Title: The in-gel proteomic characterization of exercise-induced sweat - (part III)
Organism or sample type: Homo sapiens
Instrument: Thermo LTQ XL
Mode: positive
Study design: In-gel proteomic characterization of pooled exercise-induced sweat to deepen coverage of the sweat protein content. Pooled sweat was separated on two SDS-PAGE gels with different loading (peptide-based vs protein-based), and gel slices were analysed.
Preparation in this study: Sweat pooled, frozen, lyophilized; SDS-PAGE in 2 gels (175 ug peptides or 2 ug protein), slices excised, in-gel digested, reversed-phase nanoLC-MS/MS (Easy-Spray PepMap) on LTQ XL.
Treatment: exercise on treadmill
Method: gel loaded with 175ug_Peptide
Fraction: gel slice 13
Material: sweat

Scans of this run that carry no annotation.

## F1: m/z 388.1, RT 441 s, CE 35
• 387.8 11
• 370.1 30
• 369.3 7
• 351.7 10
• 344.6 8
• 325.0 8
• 226.0 50
• 208.1 100
• 203.2 13
• 202.5 9

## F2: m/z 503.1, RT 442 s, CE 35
• 485.8 18
• 485.0 79
• 482.7 12
• 466.5 20
• 459.1 17
• 417.2 12
• 415.2 33
• 340.8 12
• 298.7 15
• 281.1 100

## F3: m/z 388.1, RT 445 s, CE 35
• 388.0 17
• 370.2 48
• 369.5 38
• 351.9 12
• 329.8 12
• 302.9 12
• 286.1 10
• 226.1 100
• 208.1 71
• 203.0 39

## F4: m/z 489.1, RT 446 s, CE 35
• 472.0 10
• 471.2 12
• 470.6 30
• 469.0 5
• 452.9 10
• 445.1 10
• 429.4 7
• 427.1 6
• 404.1 8
• 401.0 100

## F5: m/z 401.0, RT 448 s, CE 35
• 386.0 35
• 385.0 100
• 383.9 7
• 382.9 38
• 382.0 8
• 357.0 6
• 307.1 6
• 301.0 4

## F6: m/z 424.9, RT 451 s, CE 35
• 424.7 7
• 408.0 5
• 407.0 43
• 406.3 14
• 383.8 4
• 380.9 9
• 331.0 25
• 330.0 6
• 311.1 7
• 158.9 100

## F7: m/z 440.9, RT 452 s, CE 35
• 440.9 16
• 423.8 69
• 422.8 100
• 421.8 75
• 396.1 19
• 346.9 28
• 345.8 19
• 327.0 44
• 326.0 25
• 158.9 83

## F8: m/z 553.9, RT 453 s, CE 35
• 537.0 100
• 536.1 63
• 534.5 10
• 460.8 55
• 460.0 11
• 441.1 30
• 440.4 28
• 419.0 26
• 418.1 13
• 158.9 9

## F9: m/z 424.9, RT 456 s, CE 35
• 408.1 5
• 406.9 28
• 406.1 16
• 381.0 4
• 331.0 16
• 330.2 5
• 311.1 7
• 158.9 100

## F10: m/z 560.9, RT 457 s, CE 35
• 544.1 18
• 543.0 100
• 542.2 56
• 516.9 15
• 515.0 14
• 466.8 49
• 447.1 40
• 446.2 36
• 424.8 26
• 423.9 32

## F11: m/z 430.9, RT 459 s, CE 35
• 413.1 30
• 412.4 13
• 343.2 28
• 342.1 78
• 340.9 27
• 337.0 43
• 336.0 8
• 316.9 29
• 294.9 21
• 158.9 100

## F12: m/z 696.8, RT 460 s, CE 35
• 678.9 9
• 582.9 8
• 560.8 100

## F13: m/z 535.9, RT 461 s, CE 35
• 520.0 4
• 519.0 9
• 517.8 18
• 516.8 13
• 441.7 4
• 439.9 23
• 439.2 13
• 421.9 100
• 420.9 7

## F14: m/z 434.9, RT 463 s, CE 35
• 417.9 15
• 416.9 100
• 416.1 40
• 393.0 6
• 391.1 7
• 358.6 10
• 341.0 41
• 321.0 16
• 319.7 11
• 299.0 7

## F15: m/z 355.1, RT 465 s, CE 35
• 339.0 4
• 336.9 5
• 285.0 12
• 267.1 100

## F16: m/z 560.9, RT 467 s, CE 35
• 560.8 17
• 542.9 100
• 541.4 53
• 524.8 15
• 466.9 55
• 447.1 41
• 446.1 22
• 425.1 28
• 424.4 36
• 159.0 25

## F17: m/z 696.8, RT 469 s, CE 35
• 678.4 7
• 582.8 10
• 561.0 100
• 560.4 14

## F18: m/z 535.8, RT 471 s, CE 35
• 520.9 4
• 519.0 11
• 517.9 18
• 516.9 9
• 439.7 51
• 421.9 100
• 421.2 10

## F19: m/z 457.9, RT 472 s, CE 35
• 457.8 18
• 443.2 18
• 440.9 24
• 440.0 100
• 439.2 47
• 413.2 16
• 364.0 40
• 363.1 26
• 343.2 17
• 158.9 92

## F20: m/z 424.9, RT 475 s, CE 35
• 407.1 18
• 406.3 12
• 330.9 10
• 310.9 4
• 159.0 100

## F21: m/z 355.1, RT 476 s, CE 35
• 336.9 6
• 285.0 13
• 267.1 100

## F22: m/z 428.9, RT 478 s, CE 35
• 413.0 26
• 359.7 4
• 343.1 28
• 342.0 42
• 341.0 14
• 337.0 21
• 317.1 15
• 316.2 5
• 294.9 27
• 159.0 100

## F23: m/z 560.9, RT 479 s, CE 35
• 542.9 100
• 541.9 40
• 517.4 16
• 467.0 63
• 465.9 19
• 447.0 32
• 446.0 48
• 424.9 70
• 424.1 33
• 159.0 13

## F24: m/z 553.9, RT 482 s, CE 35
• 536.6 19
• 535.7 100
• 534.9 19
• 509.1 18
• 460.0 23
• 459.1 25
• 457.0 16
• 439.9 58
• 439.1 31
• 421.9 16

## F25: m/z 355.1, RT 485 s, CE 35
• 339.0 4
• 336.8 5
• 284.8 14
• 267.0 100

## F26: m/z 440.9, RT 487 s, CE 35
• 424.0 28
• 422.9 54
• 422.0 75
• 399.4 7
• 397.0 9
• 347.0 15
• 346.4 7
• 327.1 17
• 326.4 13
• 158.9 100

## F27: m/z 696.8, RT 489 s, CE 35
• 678.9 8
• 582.7 12
• 560.9 100

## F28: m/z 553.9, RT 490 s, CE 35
• 553.8 29
• 536.7 27
• 535.9 100
• 535.0 91
• 533.4 29
• 460.0 24
• 458.8 42
• 439.9 34
• 438.8 37
• 159.0 28

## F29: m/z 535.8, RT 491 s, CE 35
• 518.9 9
• 517.8 12
• 516.9 6
• 441.9 5
• 439.8 32
• 439.1 10
• 421.9 100
• 420.9 8

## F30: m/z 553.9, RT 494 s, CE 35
• 536.9 14
• 535.9 100
• 535.0 45
• 502.5 9
• 468.9 10
• 460.0 11
• 439.9 53
• 438.9 61
• 417.9 18
• 158.9 33

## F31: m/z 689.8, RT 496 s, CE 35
• 673.1 22
• 672.1 49
• 644.3 21
• 627.6 32
• 596.4 59
• 594.1 28
• 577.1 69
• 576.4 100
• 554.9 37
• 464.1 18

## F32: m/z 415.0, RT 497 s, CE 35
• 396.8 13
• 344.6 5
• 327.1 100
• 321.0 6
• 300.8 6

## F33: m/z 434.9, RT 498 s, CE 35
• 417.8 9
• 416.9 100
• 415.9 38
• 391.1 8
• 390.2 6
• 363.0 6
• 358.6 13
• 340.7 84
• 321.1 21
• 320.0 9

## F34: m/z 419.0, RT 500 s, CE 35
• 403.1 21
• 402.0 10
• 401.0 100
• 330.0 9
• 325.0 24
• 304.7 9

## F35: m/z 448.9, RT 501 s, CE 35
• 432.0 56
• 430.9 100
• 430.0 39
• 416.8 43
• 402.9 22
• 354.8 72
• 335.0 32
• 312.9 23
• 281.0 99
• 158.9 34

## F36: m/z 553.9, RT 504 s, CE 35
• 553.8 25
• 536.9 56
• 535.8 100
• 535.1 41
• 511.7 19
• 460.0 39
• 439.9 69
• 438.9 57
• 417.0 19
• 159.1 21

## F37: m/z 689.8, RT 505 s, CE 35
• 673.6 16
• 672.9 33
• 672.1 77
• 645.1 19
• 596.9 100
• 596.2 48
• 576.8 63
• 575.8 77
• 555.1 49
• 553.9 64

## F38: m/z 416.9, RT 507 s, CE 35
• 416.7 11
• 399.8 100
• 399.0 39
• 398.1 8
• 329.0 61
• 328.0 86
• 327.1 43
• 322.6 11
• 320.7 8
• 302.9 46

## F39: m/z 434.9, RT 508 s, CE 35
• 434.8 11
• 417.9 13
• 416.9 100
• 415.9 17
• 391.0 10
• 372.1 10
• 362.1 14
• 340.9 65
• 321.0 21
• 320.0 13

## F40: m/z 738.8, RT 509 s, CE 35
• 739.1 33
• 720.8 100
• 719.9 49
• 693.0 25
• 644.7 56
• 624.9 80
• 624.3 44
• 623.5 46
• 602.9 77
• 601.9 47

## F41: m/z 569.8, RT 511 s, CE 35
• 569.7 40
• 552.9 18
• 552.0 100
• 551.1 44
• 534.0 15
• 456.4 13
• 455.7 29
• 454.8 30
• 433.9 12
• 433.0 28

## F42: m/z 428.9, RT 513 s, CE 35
• 413.1 14
• 412.2 17
• 359.4 7
• 343.2 32
• 342.1 42
• 341.1 18
• 336.9 29
• 317.0 17
• 294.8 18
• 158.9 100

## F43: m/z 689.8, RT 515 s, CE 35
• 673.0 100
• 671.1 22
• 660.2 35
• 596.9 80
• 596.2 41
• 577.4 23
• 576.8 45
• 575.8 41
• 554.9 39
• 553.9 46

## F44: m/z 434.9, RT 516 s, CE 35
• 418.0 22
• 416.8 100
• 415.5 17
• 394.0 15
• 391.1 16
• 341.0 83
• 339.2 10
• 321.6 10
• 320.8 12
• 299.0 11

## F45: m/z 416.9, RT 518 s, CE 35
• 416.9 17
• 399.8 93
• 398.9 53
• 397.7 16
• 329.0 89
• 328.0 100
• 326.9 45
• 323.0 21
• 303.0 22
• 302.4 10

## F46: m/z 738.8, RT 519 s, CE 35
• 720.9 97
• 719.9 64
• 706.8 42
• 644.9 57
• 643.4 46
• 625.0 80
• 623.9 100
• 602.8 46
• 601.9 45
• 601.2 75

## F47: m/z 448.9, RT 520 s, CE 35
• 449.2 19
• 431.9 17
• 430.9 100
• 430.2 41
• 416.7 18
• 354.9 34
• 334.9 61
• 280.9 73
• 245.0 11
• 159.0 16

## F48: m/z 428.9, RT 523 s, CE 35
• 412.9 16
• 412.1 9
• 343.1 25
• 342.1 48
• 341.0 14
• 336.9 27
• 334.8 6
• 317.1 17
• 295.0 14
• 159.0 100

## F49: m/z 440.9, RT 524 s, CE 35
• 441.1 6
• 423.8 35
• 422.9 55
• 421.9 85
• 399.9 8
• 397.1 6
• 347.0 10
• 327.0 21
• 326.0 5
• 158.8 100

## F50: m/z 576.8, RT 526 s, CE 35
• 576.9 52
• 560.2 34
• 558.9 100
• 558.0 38
• 483.0 41
• 479.9 30
• 463.1 44
• 462.5 30
• 444.5 28
• 440.9 24

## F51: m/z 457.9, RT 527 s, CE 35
• 457.8 12
• 440.6 14
• 439.8 62
• 438.8 24
• 429.8 11
• 364.0 23
• 344.0 37
• 342.9 17
• 321.1 12
• 158.9 100

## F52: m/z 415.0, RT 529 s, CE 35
• 397.9 9
• 396.8 16
• 344.8 7
• 327.1 100
• 320.9 6
• 300.9 7

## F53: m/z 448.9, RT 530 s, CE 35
• 432.0 59
• 430.8 100
• 430.1 48
• 416.7 29
• 405.1 32
• 355.1 49
• 335.2 58
• 334.5 31
• 313.0 34
• 280.9 50

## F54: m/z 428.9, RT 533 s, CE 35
• 412.9 21
• 412.1 6
• 343.1 32
• 342.0 47
• 340.9 12
• 337.0 17
• 317.0 21
• 316.0 4
• 295.0 22
• 158.9 100

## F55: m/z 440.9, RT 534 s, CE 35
• 423.9 24
• 422.8 51
• 421.8 69
• 400.1 5
• 346.9 19
• 346.0 5
• 326.9 7
• 325.9 7
• 305.1 8
• 159.0 100

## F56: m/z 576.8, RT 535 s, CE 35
• 559.9 24
• 558.9 100
• 558.2 57
• 532.9 36
• 483.1 43
• 482.0 23
• 463.0 68
• 461.9 37
• 441.1 34
• 415.3 37

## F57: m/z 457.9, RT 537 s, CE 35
• 457.9 12
• 440.7 26
• 439.9 77
• 438.9 22
• 414.0 11
• 363.9 33
• 359.8 10
• 343.9 26
• 322.1 18
• 159.0 100

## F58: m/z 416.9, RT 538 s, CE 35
• 400.0 98
• 398.9 45
• 345.7 14
• 344.9 8
• 329.0 63
• 328.0 100
• 326.9 26
• 323.0 11
• 303.0 33
• 301.8 8

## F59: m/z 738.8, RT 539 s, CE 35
• 720.8 100
• 720.0 66
• 706.9 48
• 644.7 56
• 624.7 47
• 624.0 98
• 606.8 37
• 602.9 29
• 602.0 56
• 449.1 17

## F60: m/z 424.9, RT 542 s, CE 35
• 407.0 13
• 406.0 4
• 331.0 8
• 330.3 5
• 159.0 100

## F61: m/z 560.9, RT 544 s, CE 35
• 560.6 22
• 543.8 15
• 542.9 100
• 542.0 46
• 466.8 69
• 447.0 60
• 446.3 17
• 425.1 27
• 423.9 11
• 382.9 13

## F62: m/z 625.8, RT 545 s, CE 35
• 608.0 88
• 606.9 100
• 532.2 24
• 531.3 32
• 528.3 15
• 512.0 18
• 511.1 63
• 494.0 23
• 489.8 19
• 488.9 37

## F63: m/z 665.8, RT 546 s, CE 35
• 648.8 12
• 647.9 91
• 647.1 100
• 627.5 14
• 571.6 19
• 569.6 38
• 552.0 49
• 550.9 68
• 529.9 12
• 529.1 16

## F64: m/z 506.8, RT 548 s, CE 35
• 506.9 16
• 489.9 61
• 488.9 100
• 487.9 41
• 417.0 22
• 413.0 28
• 393.1 31
• 392.0 26
• 283.2 32
• 281.6 21

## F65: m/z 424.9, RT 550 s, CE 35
• 406.9 15
• 406.2 7
• 330.9 18
• 159.0 100

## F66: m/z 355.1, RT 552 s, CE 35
• 336.9 5
• 284.9 15
• 267.0 100

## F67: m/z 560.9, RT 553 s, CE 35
• 543.9 31
• 543.1 75
• 542.4 55
• 517.0 46
• 467.0 100
• 465.8 25
• 446.8 34
• 446.1 56
• 425.0 79
• 159.0 21

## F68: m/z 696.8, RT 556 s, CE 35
• 679.9 5
• 678.3 5
• 583.1 10
• 582.2 5
• 560.8 100

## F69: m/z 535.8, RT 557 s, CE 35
• 520.1 5
• 519.0 14
• 517.9 10
• 517.0 7
• 439.7 32
• 421.9 100

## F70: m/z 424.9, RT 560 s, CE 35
• 406.9 13
• 406.0 6
• 331.0 12
• 311.0 8
• 159.0 100

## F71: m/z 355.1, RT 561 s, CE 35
• 285.0 13
• 267.0 100

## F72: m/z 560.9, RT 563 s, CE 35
• 542.9 100
• 542.1 63
• 467.5 18
• 466.6 67
• 446.9 60
• 446.2 36
• 425.1 45
• 424.5 24
• 357.2 15
• 158.9 24

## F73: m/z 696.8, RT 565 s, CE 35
• 678.3 6
• 582.9 10
• 561.0 100
• 560.4 6

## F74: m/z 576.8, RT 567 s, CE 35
• 558.8 100
• 557.8 43
• 514.9 10
• 503.9 15
• 483.0 51
• 463.0 80
• 461.9 31
• 441.0 26
• 440.1 26
• 310.6 27

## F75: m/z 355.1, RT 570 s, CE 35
• 339.1 4
• 336.9 4
• 284.9 13
• 267.0 100

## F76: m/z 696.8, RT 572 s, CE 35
• 678.6 11
• 582.9 11
• 560.9 100
• 559.9 5

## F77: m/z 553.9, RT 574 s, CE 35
• 535.9 100
• 535.1 91
• 509.0 30
• 507.6 24
• 459.9 33
• 458.6 23
• 440.1 78
• 439.0 53
• 417.8 32
• 159.1 62

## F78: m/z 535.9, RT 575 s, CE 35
• 520.2 7
• 518.9 10
• 517.8 9
• 439.7 27
• 421.8 100

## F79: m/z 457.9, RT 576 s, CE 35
• 441.0 18
• 439.9 84
• 438.9 18
• 413.6 17
• 364.2 15
• 363.5 18
• 344.1 24
• 343.2 31
• 322.0 18
• 159.0 100

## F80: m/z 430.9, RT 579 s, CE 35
• 414.0 5
• 412.9 26
• 359.4 8
• 343.1 20
• 342.1 43
• 341.1 20
• 336.8 17
• 317.0 21
• 295.0 19
• 158.9 100

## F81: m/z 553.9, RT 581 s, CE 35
• 536.6 13
• 535.8 100
• 534.8 56
• 460.2 14
• 459.2 17
• 458.0 15
• 440.0 28
• 439.0 77
• 417.2 18
• 159.0 31

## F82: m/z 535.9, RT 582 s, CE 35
• 519.1 7
• 517.8 16
• 439.6 36
• 421.9 100

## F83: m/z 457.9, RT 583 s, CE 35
• 458.0 21
• 440.7 15
• 439.9 50
• 439.0 21
• 364.2 10
• 343.9 23
• 342.9 11
• 322.0 20
• 321.4 20
• 158.9 100

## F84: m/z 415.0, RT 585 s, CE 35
• 398.9 9
• 397.8 12
• 396.9 24
• 344.6 11
• 326.9 100
• 300.9 8

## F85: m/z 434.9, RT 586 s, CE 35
• 434.9 9
• 417.8 12
• 417.0 73
• 415.9 38
• 393.9 10
• 341.6 13
• 340.8 100
• 339.9 11
• 320.8 28
• 299.0 9

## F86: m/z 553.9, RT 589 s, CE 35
• 535.9 100
• 535.0 59
• 508.9 23
• 460.0 20
• 459.1 25
• 439.9 58
• 439.0 63
• 417.0 32
• 407.4 17
• 159.1 25

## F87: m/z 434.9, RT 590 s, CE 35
• 417.9 12
• 417.0 100
• 416.0 26
• 390.9 15
• 341.0 65
• 340.2 16
• 338.8 9
• 321.0 7
• 320.0 14
• 298.8 9

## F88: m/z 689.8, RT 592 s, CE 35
• 673.3 36
• 672.5 81
• 646.1 27
• 596.8 49
• 595.8 30
• 577.0 59
• 576.0 100
• 555.2 45
• 554.2 61
• 508.7 17

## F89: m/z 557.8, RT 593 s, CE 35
• 541.0 14
• 540.0 82
• 539.1 43
• 463.9 13
• 463.2 17
• 444.0 100
• 443.1 55
• 439.8 64
• 421.9 99
• 421.2 26

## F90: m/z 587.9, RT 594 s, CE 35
• 587.8 13
• 571.8 16
• 570.8 100
• 570.0 23
• 495.0 9
• 475.0 47
• 474.1 19
• 473.3 8
• 453.1 18
• 452.3 24

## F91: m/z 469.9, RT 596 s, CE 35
• 453.9 15
• 452.9 100
• 451.8 24
• 426.5 13
• 411.0 8
• 376.9 29
• 374.8 14
• 357.1 39
• 356.0 27
• 335.0 34

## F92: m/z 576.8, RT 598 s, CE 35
• 558.9 100
• 558.0 52
• 489.0 15
• 483.0 33
• 482.1 14
• 463.0 42
• 462.0 35
• 441.0 38
• 439.8 12
• 355.2 23

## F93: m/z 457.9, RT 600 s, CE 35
• 440.8 49
• 440.0 75
• 439.4 69
• 364.1 28
• 363.4 28
• 344.0 87
• 343.1 31
• 322.0 45
• 321.1 26
• 159.0 100

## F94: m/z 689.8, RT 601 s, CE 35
• 673.5 42
• 672.6 69
• 627.2 32
• 602.6 26
• 596.8 35
• 595.8 29
• 593.6 26
• 576.7 92
• 575.9 100
• 509.0 29

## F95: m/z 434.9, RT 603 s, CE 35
• 417.6 30
• 416.8 100
• 415.8 44
• 388.0 8
• 371.1 8
• 341.1 78
• 340.4 11
• 321.0 19
• 319.9 17
• 298.8 15

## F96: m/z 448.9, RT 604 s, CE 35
• 431.9 23
• 431.1 100
• 430.3 36
• 390.9 33
• 356.2 17
• 355.0 18
• 335.0 41
• 313.0 29
• 281.0 47
• 158.9 31

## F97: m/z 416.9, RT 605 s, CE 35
• 400.0 93
• 399.2 54
• 398.2 11
• 345.2 13
• 329.0 78
• 328.0 100
• 327.0 41
• 322.9 12
• 302.9 39
• 280.9 10

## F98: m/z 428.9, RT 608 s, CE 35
• 412.9 20
• 411.9 7
• 343.2 27
• 342.1 41
• 341.2 25
• 337.0 22
• 334.7 9
• 316.9 23
• 295.0 19
• 159.0 100

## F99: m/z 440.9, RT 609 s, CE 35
• 441.1 6
• 423.7 20
• 422.8 48
• 421.9 59
• 400.1 10
• 396.4 5
• 347.0 11
• 327.0 13
• 326.2 7
• 159.0 100

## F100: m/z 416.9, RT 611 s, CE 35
• 416.8 7
• 399.9 100
• 399.0 38
• 398.2 10
• 344.9 10
• 329.1 59
• 328.0 88
• 327.0 45
• 322.9 6
• 302.9 21

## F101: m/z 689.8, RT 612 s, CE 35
• 673.9 44
• 672.9 79
• 671.8 56
• 657.3 26
• 597.0 100
• 576.9 92
• 575.7 77
• 554.0 52
• 538.0 46
• 463.8 26

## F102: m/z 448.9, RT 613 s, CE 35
• 431.6 10
• 430.6 100
• 416.8 12
• 405.3 9
• 402.4 11
• 354.6 14
• 353.0 22
• 335.0 52
• 280.8 40
• 159.0 28

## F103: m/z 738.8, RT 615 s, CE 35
• 721.0 50
• 720.1 51
• 692.5 26
• 675.9 36
• 644.7 34
• 643.0 30
• 624.7 81
• 623.8 100
• 602.9 85
• 601.9 46

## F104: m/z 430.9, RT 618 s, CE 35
• 413.0 20
• 412.3 8
• 359.4 7
• 343.1 24
• 342.1 46
• 341.1 20
• 336.9 19
• 317.0 12
• 294.9 21
• 159.0 100

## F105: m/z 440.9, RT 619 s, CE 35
• 441.0 6
• 424.0 24
• 422.9 51
• 421.9 62
• 405.2 5
• 347.1 13
• 346.2 6
• 327.0 10
• 326.0 7
• 159.0 100

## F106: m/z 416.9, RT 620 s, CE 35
• 417.0 15
• 399.8 96
• 399.0 33
• 398.1 8
• 346.0 7
• 329.0 43
• 328.0 100
• 327.0 28
• 303.0 29
• 302.0 7

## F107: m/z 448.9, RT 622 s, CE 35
• 431.0 100
• 430.0 33
• 416.7 15
• 403.1 19
• 373.0 28
• 354.7 49
• 335.0 47
• 312.9 19
• 281.0 46
• 158.9 18

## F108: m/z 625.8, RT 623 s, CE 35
• 608.7 29
• 607.8 99
• 606.9 82
• 539.5 18
• 537.0 43
• 531.6 62
• 512.0 35
• 511.0 100
• 490.0 22
• 488.7 27

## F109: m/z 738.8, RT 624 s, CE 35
• 721.4 28
• 720.7 50
• 719.9 37
• 698.1 17
• 644.1 20
• 625.0 100
• 623.9 67
• 602.8 22
• 602.1 29
• 465.4 16

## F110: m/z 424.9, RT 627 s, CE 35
• 407.0 22
• 406.0 9
• 331.1 9
• 311.1 9
• 158.9 100

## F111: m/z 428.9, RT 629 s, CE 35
• 413.9 5
• 412.9 20
• 412.0 8
• 343.2 32
• 342.1 56
• 341.1 22
• 336.8 23
• 316.9 23
• 294.8 18
• 158.9 100

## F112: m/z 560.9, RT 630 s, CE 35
• 560.7 20
• 544.0 27
• 542.9 89
• 542.0 26
• 519.8 19
• 516.1 23
• 466.8 100
• 465.9 32
• 446.7 56
• 425.1 85

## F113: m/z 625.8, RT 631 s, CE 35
• 625.6 25
• 607.7 85
• 606.8 100
• 532.0 32
• 531.1 26
• 511.9 55
• 510.9 94
• 489.9 42
• 488.9 91
• 467.5 31

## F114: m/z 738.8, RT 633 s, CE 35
• 721.2 43
• 720.1 43
• 701.4 24
• 675.8 39
• 641.9 23
• 624.9 100
• 623.6 30
• 602.8 83
• 601.7 37
• 580.0 23

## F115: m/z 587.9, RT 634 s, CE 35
• 587.5 13
• 571.8 27
• 570.9 100
• 569.9 18
• 545.1 15
• 494.9 14
• 475.0 34
• 474.1 24
• 452.9 23
• 452.0 11

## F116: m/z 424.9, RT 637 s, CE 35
• 424.7 4
• 407.9 4
• 406.9 14
• 331.0 8
• 330.1 5
• 310.4 5
• 158.9 100

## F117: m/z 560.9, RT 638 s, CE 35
• 543.0 97
• 542.2 59
• 525.1 30
• 516.1 28
• 466.7 100
• 447.0 38
• 446.2 32
• 424.9 69
• 423.9 18
• 158.9 17

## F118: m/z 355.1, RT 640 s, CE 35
• 284.9 13
• 267.0 100
